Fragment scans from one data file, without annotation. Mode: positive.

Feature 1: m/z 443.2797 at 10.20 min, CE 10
117.085: 100, 136.076: 10, 178.225: 13, 267.123: 8, 383.102: 9, 397.082: 9, 403.128: 19, 429.168: 8, 434.163: 15, 443.279: 18

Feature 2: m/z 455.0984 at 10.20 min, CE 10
275.019: 100, 279.086: 11, 293.030: 23, 339.053: 8, 395.067: 6, 413.077: 8, 414.036: 62, 419.099: 7, 432.048: 6, 455.092: 39

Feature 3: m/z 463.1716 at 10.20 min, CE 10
182.096: 91, 287.139: 28, 463.171: 100

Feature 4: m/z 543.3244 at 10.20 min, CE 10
202.120: 1, 225.766: 1, 232.035: 1, 262.899: 1, 325.204: 1, 346.353: 1, 369.694: 1, 475.030: 1, 494.824: 1, 543.324: 100

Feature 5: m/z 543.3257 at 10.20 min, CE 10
89.879: 1, 178.229: 2, 203.061: 1, 292.234: 2, 325.368: 1, 350.822: 1, 361.685: 1, 406.079: 1, 530.192: 1, 543.325: 100

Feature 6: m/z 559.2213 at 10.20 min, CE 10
90.115: 3, 124.848: 4, 255.175: 10, 283.170: 5, 301.180: 60, 319.191: 32, 365.178: 15, 416.376: 3, 459.203: 5, 559.221: 100

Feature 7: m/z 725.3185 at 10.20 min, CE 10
326.111: 3, 385.145: 100

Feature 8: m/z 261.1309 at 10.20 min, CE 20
261.131: 100

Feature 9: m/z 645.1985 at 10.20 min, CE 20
298.086: 100, 299.071: 8, 316.097: 24, 342.076: 43, 360.087: 9, 383.139: 34, 455.139: 20, 557.219: 24, 601.208: 22, 645.199: 60

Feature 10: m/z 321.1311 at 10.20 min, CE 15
116.070: 3, 130.065: 5, 153.055: 3, 176.107: 16, 190.053: 9, 203.925: 3, 252.132: 3, 257.069: 3, 277.096: 4, 321.132: 100

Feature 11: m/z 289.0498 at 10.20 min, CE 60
56.965: 100, 121.065: 5, 130.065: 6, 148.076: 10, 192.033: 11, 193.017: 16, 195.033: 6, 210.044: 13, 211.028: 33, 222.108: 7

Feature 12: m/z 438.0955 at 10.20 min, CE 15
92.089: 2, 93.035: 2, 118.952: 2, 262.069: 5, 262.108: 6, 276.041: 6, 304.072: 3, 318.053: 2, 421.152: 2, 438.095: 100

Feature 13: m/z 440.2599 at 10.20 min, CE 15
114.066: 100, 264.123: 10, 264.159: 5, 278.036: 4, 327.201: 4, 372.068: 4, 395.065: 4, 399.098: 4, 417.109: 4, 431.937: 4

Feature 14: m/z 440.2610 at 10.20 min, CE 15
114.066: 100, 115.053: 4, 134.027: 6, 178.226: 4, 229.108: 5, 263.091: 4, 370.951: 5, 405.013: 4, 409.788: 5, 422.143: 7

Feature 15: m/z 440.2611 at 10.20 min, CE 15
114.066: 100, 264.124: 4, 413.075: 3

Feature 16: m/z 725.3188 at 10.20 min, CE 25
385.145: 100

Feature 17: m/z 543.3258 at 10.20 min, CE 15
96.877: 2, 121.958: 2, 143.140: 2, 260.750: 2, 274.785: 2, 278.261: 2, 439.139: 2, 504.478: 2, 525.228: 2, 543.325: 100

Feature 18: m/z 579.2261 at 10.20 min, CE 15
170.007: 5, 199.005: 4, 217.212: 5, 242.165: 5, 243.062: 5, 272.997: 5, 444.390: 5, 502.717: 5, 551.230: 8, 579.226: 100

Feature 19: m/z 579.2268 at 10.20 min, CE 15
70.003: 3, 124.112: 3, 178.228: 4, 249.969: 4, 279.807: 3, 426.237: 3, 446.985: 3, 454.001: 4, 551.233: 8, 579.227: 100

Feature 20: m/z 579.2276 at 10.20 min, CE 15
103.978: 6, 139.952: 7, 178.225: 21, 181.944: 7, 244.129: 7, 391.710: 7, 398.482: 6, 403.064: 7, 499.132: 7, 579.227: 100

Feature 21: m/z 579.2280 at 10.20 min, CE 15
105.114: 2, 118.964: 3, 141.066: 2, 172.084: 3, 176.050: 3, 209.896: 3, 244.255: 3, 551.234: 5, 556.161: 3, 579.228: 100

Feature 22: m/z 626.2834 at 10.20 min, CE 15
225.874: 7, 291.146: 51, 296.275: 6, 336.145: 100, 361.754: 8, 414.236: 16, 480.273: 6, 532.026: 6, 574.556: 7, 617.994: 7

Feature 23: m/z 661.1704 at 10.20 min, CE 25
178.225: 3, 313.051: 3, 314.059: 100, 326.112: 4, 332.069: 53, 340.038: 5, 358.048: 37, 399.112: 4, 471.112: 3

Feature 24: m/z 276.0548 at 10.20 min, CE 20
178.227: 3, 235.028: 14, 253.038: 100, 271.049: 44

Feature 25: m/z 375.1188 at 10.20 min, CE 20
141.018: 3, 181.086: 4, 181.122: 6, 199.087: 100, 254.049: 10, 256.064: 3, 375.122: 3

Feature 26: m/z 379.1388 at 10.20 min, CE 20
135.045: 2, 201.124: 3, 202.127: 3, 203.069: 4, 203.082: 2, 233.071: 2, 258.078: 1, 277.097: 4, 293.981: 1, 379.135: 100

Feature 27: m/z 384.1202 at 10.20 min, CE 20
191.070: 5, 208.097: 5, 226.001: 3, 244.011: 2, 252.041: 4, 278.056: 2, 296.045: 2, 296.067: 2, 340.093: 5, 384.120: 100

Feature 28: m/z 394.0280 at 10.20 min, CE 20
130.065: 6, 183.101: 8, 230.093: 6, 236.972: 15, 262.848: 6, 304.025: 6, 314.059: 100, 332.069: 62, 358.048: 23, 394.025: 12

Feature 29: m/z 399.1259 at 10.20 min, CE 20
199.021: 15, 223.060: 5, 223.094: 100, 224.097: 6, 276.029: 4, 294.040: 4, 339.991: 5, 358.001: 17, 376.012: 4, 399.125: 35

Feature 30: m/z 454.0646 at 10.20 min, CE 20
107.986: 5, 278.069: 6, 278.103: 11, 278.140: 8, 333.027: 6, 351.036: 7, 356.879: 5, 395.028: 17, 413.038: 100, 431.051: 7

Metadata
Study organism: Homo sapiens
Dataset: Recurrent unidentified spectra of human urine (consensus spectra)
